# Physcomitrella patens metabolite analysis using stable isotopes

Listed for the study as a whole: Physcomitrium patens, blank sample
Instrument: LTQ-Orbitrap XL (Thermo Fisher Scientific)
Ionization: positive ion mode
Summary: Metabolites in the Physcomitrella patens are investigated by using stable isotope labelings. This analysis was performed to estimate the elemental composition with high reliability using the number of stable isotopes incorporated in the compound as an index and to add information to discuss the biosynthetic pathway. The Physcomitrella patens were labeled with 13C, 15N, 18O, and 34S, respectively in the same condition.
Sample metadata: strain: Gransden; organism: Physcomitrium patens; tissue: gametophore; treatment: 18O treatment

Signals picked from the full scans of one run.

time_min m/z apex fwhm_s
4.74 244.166 1.4e5 12
4.78 122.586 2.1e4 10
4.78 228.171 1.7e4 11
4.83 436.342 5.1e4 28
4.87 139.098 4.2e4 11
4.87 102.571 2.2e4 11
4.92 191.954 3.7e4 16
4.92 279.004 3.3e4 24
4.92 113.133 2.8e4 33
4.92 209.964 2.4e4 21
4.92 230.985 2.1e4 24
4.92 112.018 2.0e4 14
4.92 236.939 1.8e4 21
4.92 233.980 1.7e4 21
4.96 371.316 3.6e4 31
5.01 195.088 9.1e4 110
5.01 204.027 6.0e4 31
5.01 110.020 4.3e4 29
5.01 250.051 3.5e4 29
5.01 113.964 2.9e4 29
5.01 132.004 2.5e4 31
5.01 227.035 2.1e4 24
5.05 119.107 5.6e4 15
5.05 179.070 4.1e4 19
5.05 176.032 2.1e4 29
5.05 1092.383 1.9e4 10
5.10 141.959 1.5e5 19
5.10 130.086 9.9e4 13
5.10 153.127 3.0e4 35
5.10 129.127 1.6e4 31
5.14 102.055 9.8e4 12
5.14 201.993 8.5e4 10
5.14 960.340 6.9e4 10
5.14 203.997 4.0e4 10
5.18 429.240 7.3e4 22
5.22 426.822 1.5e5 10
5.22 258.899 1.2e5 10
5.22 202.030 1.2e5 8
5.22 342.861 9.8e4 10
5.22 140.011 9.1e4 8
5.22 201.089 7.1e4 14
5.22 194.033 5.4e4 12
5.22 209.105 3.8e4 17
5.22 206.880 3.4e4 9
5.22 290.837 3.4e4 11
5.22 352.816 3.1e4 14
5.22 578.771 2.6e4 13
5.22 321.219 1.9e4 9
5.25 594.745 1.5e5 8
5.25 846.629 1.3e5 8
5.25 930.590 1.2e5 8
5.25 848.627 9.6e4 8
5.25 192.910 8.6e4 12
5.25 821.621 8.6e4 8
5.25 680.704 8.3e4 8
5.25 764.665 8.3e4 8
5.25 1116.485 7.9e4 9
5.25 1014.552 7.7e4 8
5.25 932.588 7.5e4 8
5.25 866.598 7.5e4 9
5.25 1114.488 7.3e4 9
5.25 698.676 7.0e4 9
5.25 905.583 6.3e4 8
5.25 122.928 5.2e4 11
5.25 1098.513 5.2e4 8
5.25 660.686 5.2e4 8
5.25 530.753 4.9e4 9
5.25 231.988 4.9e4 12
5.25 904.583 4.8e4 8
5.25 315.950 4.4e4 9
5.25 614.715 4.2e4 9
5.25 738.659 3.9e4 8
5.25 483.872 3.8e4 8
5.25 567.834 2.9e4 9
5.25 122.930 2.9e4 13
5.25 122.919 1.8e4 11
5.28 966.534 1.5e5 7
5.28 630.688 1.5e5 9
5.28 168.930 1.5e5 11
5.28 882.572 1.4e5 9
5.28 753.634 1.3e5 7
5.28 913.570 1.3e5 7
5.28 837.595 1.3e5 7
5.28 745.647 1.3e5 9
5.28 829.608 1.3e5 9
5.28 871.589 1.2e5 7
5.28 1132.459 1.1e5 7
5.28 786.628 1.1e5 9
5.28 754.633 1.0e5 7
5.28 921.557 1.0e5 7
5.28 744.648 9.7e4 9
5.28 828.609 9.7e4 9
5.28 836.596 8.9e4 7
5.28 752.635 8.9e4 7
5.28 703.666 8.9e4 9
5.28 955.550 8.4e4 9
5.28 956.550 8.4e4 7
5.28 870.590 8.0e4 7
5.28 669.672 8.0e4 9
5.28 227.116 7.8e4 9
5.28 950.560 7.8e4 8
5.28 378.805 7.5e4 11
5.28 1130.462 7.5e4 7
5.28 784.598 7.0e4 7
5.28 210.882 6.9e4 9
5.28 448.752 6.8e4 7
5.28 1005.518 6.7e4 7
5.28 668.673 6.7e4 7
5.28 782.637 6.5e4 9
5.28 364.791 6.5e4 7
5.28 702.667 6.5e4 7
5.28 997.531 6.3e4 7
5.28 912.571 6.3e4 9
5.28 1039.512 6.1e4 7
5.28 661.685 6.0e4 9
5.28 532.714 5.8e4 7
5.28 1034.522 5.7e4 8
5.28 1081.492 4.8e4 7
5.28 311.077 4.4e4 8
5.28 999.528 3.8e4 7
5.28 1216.421 3.8e4 7
5.28 651.795 3.6e4 9
5.28 399.911 3.5e4 9
5.28 1073.506 3.2e4 8
5.28 446.792 2.7e4 9
5.28 126.921 2.4e4 13
5.28 1121.642 2.3e4 11
5.28 287.162 2.3e4 17
5.28 196.868 2.2e4 12
5.28 1139.651 2.0e4 11
5.31 122.923 1.5e5 9
5.31 800.572 1.4e5 7
5.31 884.533 1.2e5 7
5.31 634.647 1.1e5 7
5.31 718.608 1.0e5 7
5.31 550.686 9.9e4 7
5.31 968.495 9.8e4 7
5.31 466.724 9.6e4 7
5.31 802.569 9.4e4 7
5.31 382.763 9.1e4 9
5.31 886.531 7.6e4 7
5.31 616.675 7.5e4 7
5.31 970.493 7.4e4 7
5.31 700.636 7.4e4 7
5.31 920.558 7.3e4 7
5.31 206.889 6.5e4 9
5.31 1054.454 6.3e4 7
5.31 206.882 6.1e4 11
5.31 206.891 6.0e4 7
5.31 290.854 6.0e4 11
5.31 298.802 5.9e4 11
5.31 214.840 5.3e4 12
5.31 122.922 4.0e4 13
5.31 618.673 3.2e4 7
5.31 280.830 2.9e4 9
5.31 796.116 2.8e4 7
5.31 968.528 2.8e4 7
5.31 122.931 2.7e4 13
5.31 188.629 2.3e4 17
5.31 188.617 2.0e4 9
5.31 409.271 1.7e4 22
5.34 570.902 1.5e5 7
5.34 299.034 7.5e4 7
5.34 592.833 6.3e4 7
5.36 175.122 1.1e5 11
5.36 176.116 1.0e5 9
5.36 196.048 9.8e4 7
5.36 508.871 6.6e4 7
5.36 470.915 4.6e4 7
5.36 175.124 4.3e4 7
5.36 197.101 3.4e4 7
5.40 348.998 1.3e5 9
5.40 478.262 1.1e5 6
5.40 418.018 1.0e5 6
5.40 386.954 1.0e5 9
5.40 184.108 4.3e4 6
5.40 109.579 3.4e4 7
5.40 218.150 3.3e4 7
5.43 310.810 1.4e5 7
5.43 440.074 1.1e5 7
5.43 217.100 8.4e4 9
5.43 154.134 5.6e4 5
5.43 409.009 5.0e4 7
5.43 176.884 4.9e4 7
5.43 348.765 4.4e4 7
5.43 144.576 3.2e4 7
5.43 144.075 2.9e4 8
5.43 153.080 2.9e4 9
5.43 433.193 2.3e4 10
5.43 308.159 2.2e4 8
5.46 136.930 7.9e4 7
5.46 153.957 7.1e4 7
5.46 158.003 7.1e4 18
5.46 286.140 6.6e4 8
5.46 272.854 5.8e4 7
5.46 198.126 5.8e4 7
5.46 153.581 4.5e4 7
5.46 289.880 3.4e4 7
5.46 276.155 3.0e4 7
5.46 179.070 2.9e4 8
